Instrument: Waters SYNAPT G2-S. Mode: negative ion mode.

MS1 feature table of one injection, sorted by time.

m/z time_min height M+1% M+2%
387.0575 3.29 3.8e3 23 -
147.0301 3.29 2.5e3 - -
520.9859 3.29 1.2e3 34 -
517.9466 3.29 1.1e3 49 -
557.9340 3.29 7.4e2 - -
470.9839 3.29 7.4e2 - -
347.0388 3.31 1.1e3 29 -
326.0662 3.31 8.8e2 - -
415.0256 3.31 8.2e2 - -
461.0307 3.31 7.7e2 - -
459.0195 3.46 1.1e3 - -
431.1560 3.48 7.2e2 - -
351.0731 3.63 2.7e4 - -
375.0707 3.63 1.8e4 - -
452.0046 3.63 4.8e3 - -
437.0408 3.63 3.5e3 - -
407.0075 3.63 2.5e3 - -
177.0193 3.63 8.0e2 - -
387.0625 3.70 7.9e2 - -
352.8552 3.70 6.7e2 - -
163.0402 3.72 9.3e2 - -
323.8568 3.80 7.4e2 - -
413.1093 3.84 1.1e3 - -
290.8857 3.84 7.8e2 - -
190.9280 3.84 7.6e2 - -
447.1520 3.86 3.8e3 - -
355.1039 3.86 2.7e3 - -
191.0214 3.86 1.6e3 - -
385.1150 3.89 1.3e4 20 -
453.1014 3.89 1.8e3 - -
223.0611 3.89 1.6e3 - -
353.0885 3.93 5.5e3 - -
351.0727 3.93 4.3e3 20 -
375.0703 3.93 2.7e3 - -
191.0562 3.93 2.3e3 - -
419.0601 3.93 9.8e2 - -
965.2603 3.95 1.7e3 59 -
240.9075 3.97 7.0e2 - -
431.1925 4.01 3.1e3 - -
363.1653 4.01 1.2e3 - -
625.1417 4.04 1.2e4 - -
381.1766 4.04 9.2e2 - -
427.1845 4.04 7.9e2 - -
413.1082 4.10 7.4e2 - -
351.1297 4.12 1.7e3 - -
367.1036 4.14 2.2e3 - -
971.2440 4.14 8.2e2 - -
1002.1716 4.14 6.7e2 78 -
949.2622 4.16 7.5e3 50 14
931.2511 4.16 1.9e3 38 17
365.1815 4.16 1.1e3 - -
191.0562 4.16 9.5e2 - -
1017.2467 4.16 7.9e2 - -
337.1502 4.18 1.6e3 - -
231.0696 4.23 2.6e3 - -
240.9045 4.23 8.2e2 - -
979.2733 4.23 8.2e2 - -
677.1305 4.25 1.5e3 - -
609.1472 4.27 9.9e4 28 7
708.0624 4.27 4.5e3 43 -
662.0603 4.27 9.8e2 - -
963.2772 4.32 1.5e3 87 -
565.1900 4.38 8.1e2 - -
424.8184 4.38 7.5e2 - -
463.0891 4.40 5.9e3 - -
173.0818 4.42 1.4e3 - -
242.9435 4.46 1.2e3 - -
594.1546 4.50 7.7e3 - -
1094.5416 4.55 3.5e4 55 16
1048.5355 4.55 6.2e3 54 -
1162.5273 4.55 4.6e3 59 -
1147.4508 4.55 2.4e3 - -
962.4957 4.55 1.6e3 - -
245.0940 4.60 1.3e3 - -
441.1977 4.62 3.8e3 20 -
395.1908 4.62 2.5e3 - -
1076.5307 4.67 2.6e4 57 -
1148.4584 4.67 1.4e3 - -
261.1344 4.73 1.0e3 - -
931.2541 4.75 2.4e3 - -
167.9180 4.75 7.1e2 - -
146.9611 4.78 9.4e2 - -
356.8303 4.82 8.1e2 - -
304.9135 4.84 1.2e3 - -
1076.5295 4.88 4.0e4 55 -
1030.5239 4.88 1.2e4 - -
1144.5175 4.88 5.6e3 - -
1130.4434 4.88 2.0e3 - -
1078.5459 4.96 4.7e5 56 -
1032.5401 4.96 1.2e5 54 18
1146.5328 4.96 3.2e4 56 22
1081.5526 4.96 1.9e4 21 4
1150.4743 4.96 1.4e4 - -
1095.5343 4.96 1.3e4 56 25
1131.4560 4.96 1.2e4 - -
1100.5273 4.96 6.9e3 - -
1133.4638 4.96 4.5e3 - -
1162.4935 4.96 3.2e3 89 -
1178.4658 4.96 1.7e3 51 -
1132.5152 4.96 1.6e3 - -
1086.4553 4.96 1.4e3 - -
1181.4353 4.96 1.2e3 - -
1182.4664 4.96 6.7e2 - -
1065.5130 5.00 1.5e3 - -
1093.5092 5.00 6.9e2 - -
785.1933 5.03 7.8e2 - -
1048.5255 5.03 7.2e2 - -
331.0454 5.11 1.8e3 - -
207.9309 5.26 1.7e3 - -
242.9438 5.35 1.3e3 - -
171.1023 5.37 2.5e3 - -
240.9072 5.37 7.8e2 - -
261.8495 5.37 6.9e2 - -
423.2228 5.39 8.0e2 - -
356.8283 5.39 7.8e2 - -
291.8830 5.41 1.3e3 - -
240.9040 5.41 7.0e2 - -
339.8669 5.43 1.4e3 - -
243.8794 5.45 1.8e3 - -
146.9369 5.45 8.2e2 - -
146.9607 5.47 9.4e2 - -
356.8301 5.49 9.7e2 - -
335.8908 5.49 9.0e2 - -
271.8735 5.49 6.6e2 - -
101.9405 5.51 1.1e3 - -
805.3319 5.53 1.1e3 - -
352.8534 5.53 1.0e3 - -
352.8517 5.55 9.4e2 - -
268.8656 5.55 7.4e2 - -
323.8536 5.59 7.4e2 - -
345.0608 5.65 7.0e3 - -
317.8810 5.70 8.9e2 - -
447.2595 5.76 7.0e2 - -
523.3128 5.78 8.2e2 - -
703.3548 5.82 1.7e3 - -
289.8851 5.84 2.7e3 - -
151.9230 5.86 1.8e3 - -
268.8692 5.88 8.5e2 - -
424.8167 5.90 8.0e2 - -
242.9431 5.92 1.3e3 - -
239.9027 5.97 5.3e3 - -
703.3552 6.01 3.1e3 - -
749.3585 6.01 1.0e3 56 -
242.1765 6.13 1.1e4 15 -
264.1573 6.13 1.0e3 - -
352.8526 6.21 9.0e2 - -
240.9050 6.21 7.5e2 - -
167.9180 6.21 7.0e2 - -
317.8797 6.27 9.6e2 - -
304.9109 6.30 7.2e2 - -
194.9053 6.32 8.5e2 - -
431.2272 6.38 8.6e2 - -
190.9283 6.42 6.8e2 - -
310.9305 6.44 7.2e2 - -
195.9127 6.52 2.1e3 - -
265.8257 6.60 9.0e2 - -
265.8274 6.72 9.3e2 - -
200.8802 6.80 9.6e2 - -
315.1804 6.86 8.9e2 - -
625.2713 6.90 1.6e3 - -
101.9406 6.90 1.2e3 - -
135.9709 6.92 6.7e2 - -
243.1594 6.94 2.3e3 - -
265.1434 6.96 8.2e2 - -
145.9304 7.04 5.6e3 - -
653.2648 7.07 3.7e3 31 -
130.9659 7.07 2.2e3 - -
667.2803 7.11 2.1e3 24 -
146.9361 7.17 6.9e2 - -
639.2865 7.31 2.2e4 28 7
593.2811 7.31 4.2e3 34 -
509.2243 7.31 2.9e3 - -
555.2283 7.31 1.7e3 - -
537.2161 7.31 7.7e2 - -
738.2034 7.31 6.9e2 - -
629.2573 7.33 7.0e2 - -
207.1387 7.39 1.2e3 - -
681.2975 7.48 8.2e4 28 7
780.2147 7.48 2.7e3 - -
671.2647 7.48 2.0e3 - -
657.2509 7.48 1.6e3 23 -
766.1995 7.48 1.3e3 - -
735.2159 7.48 9.6e2 - -
667.2820 7.50 4.3e4 31 7
374.2454 7.55 1.1e5 21 -
420.2506 7.55 2.2e4 23 -
315.2538 7.61 2.5e3 - -
146.9372 7.63 6.9e2 - -
243.1957 7.68 1.2e3 - -
112.9847 7.70 9.1e2 - -
679.2795 7.70 9.1e2 34 -
174.9558 7.72 6.1e3 - -
173.8707 7.72 6.7e2 - -
235.9258 7.74 2.5e3 12 -
261.8501 7.74 1.0e3 - -
698.2867 7.86 4.6e3 - -
848.2012 7.86 1.9e3 - -
681.2977 7.89 8.1e5 30 7
671.2681 7.89 2.1e4 32 38
194.0822 7.89 1.3e4 - -
780.2135 7.89 8.7e3 56 -
735.2145 7.89 8.3e3 42 23
734.2093 7.89 5.1e3 - -
830.1976 7.89 4.6e3 39 -
509.2242 7.89 4.4e3 21 -
551.2339 7.89 1.9e3 - -
635.2904 7.89 1.9e3 - -
593.2809 7.89 1.6e3 - -
639.2861 7.89 9.1e2 - -
293.1767 7.89 9.1e2 - -
287.2226 8.01 1.1e3 - -
101.9405 8.01 7.5e2 - -
721.3658 8.07 6.7e3 - -
279.1629 8.11 1.0e3 - -
352.8528 8.11 6.9e2 - -
474.2624 8.15 1.2e3 - -
562.3153 8.17 4.0e3 - -
300.1240 8.21 2.5e3 - -
311.1686 8.23 2.8e3 - -
695.3126 8.30 6.7e3 31 9
315.2579 8.34 8.0e2 - -
390.2393 8.35 2.4e3 - -
285.2059 8.35 8.6e2 - -
146.9613 8.45 9.3e2 - -
304.9135 8.45 8.6e2 - -
309.1732 8.47 1.3e3 - -
200.8803 8.50 8.0e2 - -
315.2539 8.54 2.1e3 17 -
135.9704 8.56 7.1e2 - -
845.3202 8.61 1.2e3 44 -
112.9854 8.61 8.1e2 - -
723.3400 8.61 7.9e2 - -
476.2777 8.66 9.9e3 - -
271.2270 8.66 1.1e3 - -
265.1468 8.74 6.9e2 - -
559.3117 8.76 5.1e3 - -
117.9282 8.76 9.3e2 - -
328.0638 8.76 7.4e2 - -
289.8864 8.78 8.0e2 - -
476.2768 8.83 2.1e3 - -
564.3306 8.87 4.5e3 - -
504.3103 8.87 2.6e3 - -
283.0791 8.87 9.9e2 - -
325.1837 8.88 1.3e3 - -
233.1540 8.91 2.5e3 25 -
195.9131 8.91 9.4e2 - -
559.3119 8.92 2.7e3 - -
221.1546 9.01 4.6e3 15 -
117.9297 9.14 1.0e3 - -
216.8534 9.14 9.0e2 - -
540.3312 9.30 4.8e3 - -
480.3094 9.30 2.5e3 - -
174.8634 9.33 6.7e2 - -
235.9259 9.36 6.9e2 - -
277.1667 9.50 3.0e3 - -
242.9433 9.54 7.6e2 - -
340.2030 9.61 7.2e2 - -
250.1450 9.62 1.8e4 13 -
546.3210 9.65 1.2e3 - -
709.3640 9.70 4.2e3 41 -
752.5310 9.70 2.9e3 40 15
706.5253 9.70 1.7e3 - -
663.3580 9.70 8.6e2 - -
579.3002 9.70 6.9e2 - -
299.2581 9.75 1.3e3 - -
192.9284 9.76 8.3e2 - -
353.2000 9.80 1.2e3 - -
192.9298 9.85 8.6e2 - -
951.7486 9.86 7.2e2 61 -
299.2589 9.89 4.1e3 26 -
367.2472 9.89 7.1e2 - -
737.3583 9.92 1.4e3 - -
339.1997 9.94 2.4e3 - -
299.2585 9.99 3.2e3 31 -
723.3792 10.03 4.1e3 31 -
249.1494 10.03 9.5e2 - -
767.4930 10.05 7.7e2 - -
192.9279 10.08 8.7e2 - -
297.2440 10.12 8.0e2 - -
751.3749 10.15 1.4e4 37 6
307.1940 10.18 8.6e2 - -
978.7676 10.18 7.4e2 - -
337.2043 10.23 7.2e2 - -
269.2115 10.25 7.6e2 - -
751.3755 10.26 3.8e4 35 7
741.3458 10.26 1.8e3 24 -
723.3812 10.30 3.8e3 30 -
677.3732 10.30 1.1e3 - -
865.5014 10.36 1.2e3 - -
271.2275 10.36 8.7e2 - -
279.2326 10.38 1.7e3 23 -
951.7472 10.38 8.7e2 - -
952.7512 10.38 8.6e2 48 -
429.2837 10.48 6.7e2 - -
353.2016 10.48 6.7e2 - -
339.2057 10.50 8.8e2 - -
765.3939 10.56 3.8e4 37 8
755.3619 10.56 2.1e3 26 13
737.3985 10.64 9.2e4 36 9
691.3934 10.64 1.8e4 37 -
653.3405 10.64 1.6e4 32 -
425.1674 10.64 1.3e4 18 -
509.2247 10.64 8.7e3 24 -
727.3697 10.64 8.0e3 39 -
555.2309 10.64 6.0e3 21 -
635.3305 10.64 5.9e3 36 -
537.2208 10.64 2.4e3 - -
453.1617 10.64 2.2e3 - -
851.5213 10.64 8.0e2 - -
793.5122 10.69 4.5e3 67 21
765.3926 10.71 4.2e3 - -
978.7813 10.75 8.3e2 - -
271.2280 10.77 1.1e3 - -
299.2592 10.77 7.8e2 - -
765.3929 10.82 1.7e4 44 13
681.2975 10.82 1.6e4 33 -
144.9230 10.91 7.5e2 - -
751.4134 10.92 1.8e3 - -
351.1850 10.94 3.4e3 31 -
978.7825 10.94 9.0e2 - -
307.1952 11.01 8.1e2 - -
328.9045 11.06 8.7e2 - -
779.4097 11.11 5.1e5 38 10
769.3805 11.11 1.9e4 38 -
823.4351 11.11 4.9e3 44 -
337.2062 11.11 7.3e2 - -
559.3132 11.14 2.2e3 45 -
856.4451 11.14 1.4e3 61 -
819.5291 11.18 1.6e5 46 12
277.2180 11.18 2.2e4 21 -
809.4990 11.18 9.1e3 35 35
773.5225 11.18 6.7e3 49 22
873.4469 11.18 6.3e3 63 26
541.3034 11.18 2.4e3 31 -
829.4408 11.18 9.2e2 - -
513.3074 11.21 1.2e3 42 -
216.8539 11.21 1.0e3 - -
873.4790 11.21 7.4e2 - -
99.9256 11.24 1.7e3 - -
856.4552 11.24 8.4e2 - -
116.9285 11.27 1.1e4 - -
692.5377 11.27 1.2e3 52 -
943.7205 11.27 7.5e2 - -
381.1751 11.27 7.4e2 - -
925.7206 11.30 1.3e3 - -
950.7174 11.34 8.1e2 - -
281.2487 11.37 1.4e3 - -
824.5452 11.37 9.5e2 80 -
585.3646 11.37 7.6e2 - -
764.5236 11.37 7.2e2 - -
719.5773 11.37 7.2e2 - -
793.4241 11.40 9.2e3 44 15
978.7679 11.40 2.0e3 - -
117.9283 11.40 1.4e3 - -
978.7938 11.40 7.8e2 - -
712.5378 11.43 6.6e3 49 11
758.5443 11.43 6.1e3 46 9
951.7482 11.43 4.1e3 - -
953.7566 11.46 1.1e3 - -
718.5704 11.49 1.3e3 - -
646.5360 11.49 1.1e3 37 -
691.5378 11.55 3.5e3 - -
807.6232 11.55 8.7e2 - -
899.6976 11.55 8.4e2 - -
205.9662 11.55 7.9e2 - -
975.7490 11.61 9.9e2 - -
844.7411 11.61 8.9e2 57 -
969.7372 11.61 7.6e2 - -
355.1586 11.64 2.8e3 - -
431.1928 11.64 1.4e3 - -
326.1879 11.64 8.4e2 - -
949.7558 11.64 8.0e2 - -
693.5370 11.64 7.5e2 51 -
851.5217 11.67 3.2e3 - -
255.2331 11.67 2.0e3 - -
759.6197 11.67 2.0e3 - -
323.2212 11.67 1.7e3 - -
645.5325 11.67 1.7e3 - -
719.5721 11.67 1.1e3 - -
949.7174 11.67 1.1e3 - -
979.7620 11.67 8.7e2 - -
819.5140 11.67 6.7e2 - -
817.5014 11.70 1.1e3 - -
927.7335 11.70 1.1e3 - -
121.0517 11.74 1.0e3 - -
976.7506 11.74 7.5e2 - -
853.5325 11.74 7.2e2 - -
952.7519 11.77 2.2e3 - -
157.0524 11.77 1.1e3 - -
145.0516 11.77 7.9e2 - -
758.5446 11.80 2.2e4 39 10
712.5389 11.80 2.0e4 41 11
764.5804 11.80 2.6e3 - -
978.7699 11.80 2.3e3 - -
748.5165 11.80 1.9e3 39 -
812.4626 11.80 1.0e3 - -
967.7285 11.80 7.9e2 - -
106.0409 11.83 3.5e3 - -
975.7390 11.86 1.2e3 - -
692.5406 11.88 1.6e3 40 -
